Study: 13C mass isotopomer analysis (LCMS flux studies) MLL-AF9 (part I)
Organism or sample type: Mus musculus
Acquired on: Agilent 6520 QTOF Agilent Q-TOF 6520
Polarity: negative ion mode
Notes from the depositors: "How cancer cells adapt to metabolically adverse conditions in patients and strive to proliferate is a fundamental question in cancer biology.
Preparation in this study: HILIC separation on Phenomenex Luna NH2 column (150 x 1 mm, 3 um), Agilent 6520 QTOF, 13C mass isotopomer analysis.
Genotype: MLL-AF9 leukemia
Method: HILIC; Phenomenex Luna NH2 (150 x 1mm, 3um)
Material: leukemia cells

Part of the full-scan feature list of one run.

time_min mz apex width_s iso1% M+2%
6.61 268.076 8.2e3 49 - -
6.64 267.072 2.4e4 47 - -
6.67 465.166 7.4e3 88 40 -
6.71 795.534 1.0e4 80 - -
6.74 793.535 2.4e4 80 - -
6.74 816.568 2.4e4 86 52 -
6.81 792.533 5.2e4 78 - -
6.82 794.533 2.4e4 80 - -
6.91 842.575 7.4e3 112 - -
6.92 175.042 7.3e3 324 - -
7.02 818.553 1.5e4 65 54 49
7.06 190.053 1.2e4 11 10 17
7.12 166.017 2.1e4 14 - -
7.17 180.065 2.7e4 37 - -
7.27 242.079 1.2e4 59 11 -
7.27 292.071 1.1e4 64 - -
7.32 881.569 1.3e4 31 50 -
7.36 381.109 1.9e4 33 15 -
7.49 666.595 8.3e3 250 - -
7.51 249.021 4.9e4 19 7 11
7.52 499.050 4.6e4 16 15 21
7.52 749.081 1.6e4 15 24 37
7.52 624.065 1.4e4 15 - -
7.54 124.007 1.0e6 25 3 5
7.54 271.003 2.6e4 28 9 12
7.54 874.096 1.2e4 14 25 40
7.54 521.033 1.0e4 20 14 22
7.54 79.957 6.5e3 24 - -
7.57 286.977 6.6e3 28 - -
7.67 676.460 6.5e3 66 - -
7.76 886.553 6.8e4 112 - -
7.77 836.538 2.6e4 111 - -
7.82 885.550 1.3e5 113 - -
7.91 863.557 2.0e4 103 34 17
7.91 837.542 1.1e4 109 - -
7.97 835.534 5.4e4 108 - -
7.99 861.550 1.0e5 93 50 -
8.01 887.560 3.2e4 76 - -
8.04 580.504 1.4e4 91 - -
8.04 577.495 1.2e4 91 - -
